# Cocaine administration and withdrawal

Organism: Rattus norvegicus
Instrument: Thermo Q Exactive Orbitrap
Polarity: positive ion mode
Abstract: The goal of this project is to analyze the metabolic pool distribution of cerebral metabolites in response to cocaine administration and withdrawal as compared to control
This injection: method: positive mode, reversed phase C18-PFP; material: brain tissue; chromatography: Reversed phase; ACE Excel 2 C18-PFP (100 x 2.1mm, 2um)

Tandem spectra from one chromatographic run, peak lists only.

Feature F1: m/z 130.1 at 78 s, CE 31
102.2 : 21
84.1 : 999

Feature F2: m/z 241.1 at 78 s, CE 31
241.3 : 68
224.1 : 89
223.1 : 52
222.2 : 29
213.3 : 56
197.1 : 86
196.1 : 999
168.1 : 51
158.2 : 29
144.2 : 163
129.2 : 24
128.1 : 312
126.2 : 28
98.2 : 30
84.1 : 225

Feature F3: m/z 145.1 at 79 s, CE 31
127.1 : 449
103.1 : 51
99.1 : 28
86.1 : 62
85.1 : 999

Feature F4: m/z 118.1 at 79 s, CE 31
100.1 : 34
72.1 : 999

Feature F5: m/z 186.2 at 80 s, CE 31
169.1 : 999
140.1 : 194

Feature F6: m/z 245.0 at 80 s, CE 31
113.2 : 999

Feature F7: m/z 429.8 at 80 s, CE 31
414.4 : 24
413.2 : 86
412.3 : 29
401.5 : 55
400.4 : 29
399.1 : 80
389.2 : 30
388.1 : 22
387.3 : 25
385.5 : 36
372.3 : 32
371.2 : 85
370.3 : 100
369.6 : 39
358.4 : 30
354.1 : 60
353.0 : 243
342.2 : 154
341.1 : 999
318.3 : 21
316.0 : 46
297.0 : 32
294.1 : 198
250.2 : 22
245.3 : 33
236.5 : 20
223.2 : 45
186.1 : 453
169.1 : 29
162.0 : 81

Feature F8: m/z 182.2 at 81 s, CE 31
166.1 : 23
165.0 : 999
136.1 : 227

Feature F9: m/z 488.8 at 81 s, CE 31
478.9 : 47
474.1 : 26
472.7 : 36
471.8 : 81
471.0 : 121
469.9 : 495
444.9 : 20
444.0 : 47
443.0 : 40
401.1 : 35
397.0 : 28
389.4 : 44
376.1 : 37
374.3 : 20
359.2 : 35
356.2 : 74
327.2 : 44
326.1 : 453
312.6 : 24
245.0 : 532
240.2 : 23
165.1 : 94
164.2 : 999

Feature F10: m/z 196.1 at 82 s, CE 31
196.0 : 269
179.1 : 47
178.0 : 999
164.0 : 77

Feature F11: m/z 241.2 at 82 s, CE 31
241.2 : 71
223.1 : 32
222.2 : 34
213.2 : 56
211.1 : 21
197.1 : 115
196.1 : 999
169.1 : 28
168.1 : 55
158.2 : 26
144.1 : 165
129.2 : 21
128.1 : 317
126.2 : 27
98.1 : 40
84.1 : 230

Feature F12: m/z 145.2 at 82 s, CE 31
127.1 : 433
103.1 : 49
99.0 : 23
86.1 : 65
85.1 : 999

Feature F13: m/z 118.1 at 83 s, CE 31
100.1 : 390
72.1 : 999

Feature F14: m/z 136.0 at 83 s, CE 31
119.1 : 999
107.1 : 57
93.1 : 21
89.3 : 52

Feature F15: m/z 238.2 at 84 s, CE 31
221.1 : 104
220.1 : 999
202.1 : 25
195.1 : 30
194.1 : 257
192.1 : 89
178.2 : 45

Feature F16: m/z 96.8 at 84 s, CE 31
97.1 : 106
82.2 : 84
81.2 : 133
79.2 : 937
69.2 : 999
55.2 : 301

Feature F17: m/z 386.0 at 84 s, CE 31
250.1 : 999
232.1 : 21
134.1 : 57

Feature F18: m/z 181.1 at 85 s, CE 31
164.1 : 126
163.0 : 132
162.0 : 65
153.2 : 27
152.0 : 65
149.0 : 113
139.3 : 30
138.1 : 515
136.1 : 70
135.1 : 999
134.1 : 417
133.2 : 263
123.2 : 23

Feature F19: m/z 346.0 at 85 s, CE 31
152.1 : 999

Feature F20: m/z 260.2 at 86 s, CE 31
244.2 : 21
243.2 : 622
242.2 : 307
241.0 : 708
225.2 : 30
223.2 : 35
213.1 : 59
199.2 : 39
197.2 : 41
147.1 : 162
130.1 : 61
129.1 : 999
116.1 : 21
84.2 : 221

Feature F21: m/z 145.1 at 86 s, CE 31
127.1 : 398
103.1 : 44
86.1 : 70
85.1 : 999

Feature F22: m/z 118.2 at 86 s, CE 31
72.1 : 999

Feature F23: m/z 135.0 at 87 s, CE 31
117.1 : 999
116.4 : 75
107.1 : 175
93.2 : 53
89.1 : 311
88.1 : 59
87.1 : 33
86.1 : 87

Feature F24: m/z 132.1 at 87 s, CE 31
86.1 : 999

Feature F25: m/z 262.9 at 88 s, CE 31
254.8 : 51
254.2 : 21
248.9 : 27
247.6 : 39
246.3 : 24
245.2 : 182
244.1 : 169
236.0 : 60
235.3 : 60
234.4 : 59
230.9 : 416
227.1 : 32
219.0 : 30
218.1 : 44
217.0 : 91
216.0 : 65
213.0 : 91
206.1 : 57
205.3 : 32
203.1 : 82
202.0 : 33
200.2 : 26
191.1 : 57
190.3 : 26
187.0 : 146
185.1 : 39
177.2 : 24
173.0 : 158
163.3 : 22
158.1 : 34
132.2 : 999
131.4 : 95
120.1 : 32
119.1 : 32
86.3 : 39

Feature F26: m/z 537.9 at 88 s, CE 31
529.0 : 143
406.8 : 372
406.1 : 67
245.0 : 999
227.1 : 22

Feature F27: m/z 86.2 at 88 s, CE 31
69.2 : 999

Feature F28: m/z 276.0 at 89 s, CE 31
258.1 : 999
145.1 : 540

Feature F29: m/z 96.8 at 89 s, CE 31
79.2 : 433
69.2 : 999
68.3 : 150
55.2 : 465

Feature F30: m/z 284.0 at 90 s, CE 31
152.2 : 999

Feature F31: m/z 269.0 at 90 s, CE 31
137.2 : 999

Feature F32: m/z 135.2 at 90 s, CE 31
89.1 : 999

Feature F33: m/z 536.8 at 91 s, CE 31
404.7 : 23
401.0 : 40
268.9 : 999

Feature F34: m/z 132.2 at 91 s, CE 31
86.3 : 999

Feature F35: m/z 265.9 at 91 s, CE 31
257.4 : 63
251.8 : 87
251.1 : 528
249.1 : 58
248.2 : 360
247.1 : 496
239.0 : 42
238.1 : 88
237.2 : 120
234.1 : 292
233.2 : 40
229.2 : 55
223.3 : 62
222.3 : 42
221.3 : 50
220.0 : 137
219.0 : 269
216.0 : 51
215.3 : 39
206.2 : 79
202.5 : 62
201.1 : 88
194.2 : 43
192.2 : 118
191.1 : 999
190.1 : 251
180.2 : 261
176.1 : 202
161.1 : 62
152.3 : 39
135.2 : 209
134.5 : 79
132.2 : 219
131.2 : 394
122.1 : 74
86.3 : 43

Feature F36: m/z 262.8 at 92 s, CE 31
253.1 : 90
246.1 : 181
245.1 : 407
244.0 : 536
235.3 : 131
234.2 : 234
233.1 : 86
231.1 : 999
230.5 : 302
227.2 : 99
226.1 : 115
220.5 : 176
219.2 : 292
218.0 : 248
217.0 : 391
216.1 : 717
206.1 : 149
205.3 : 186
204.2 : 938
191.3 : 118
189.1 : 96
187.1 : 526
186.4 : 132
185.3 : 88
178.2 : 135
177.1 : 195
173.1 : 305
158.1 : 138
152.2 : 143
149.2 : 213
148.1 : 276
132.2 : 699
131.5 : 121
119.1 : 103
86.3 : 97
84.1 : 88

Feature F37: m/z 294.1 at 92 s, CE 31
276.2 : 999

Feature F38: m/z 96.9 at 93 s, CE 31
79.2 : 999
69.0 : 784

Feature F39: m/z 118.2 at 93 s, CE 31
72.1 : 999

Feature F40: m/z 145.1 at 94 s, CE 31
127.1 : 516
103.1 : 44
99.2 : 45
86.1 : 64
85.1 : 999
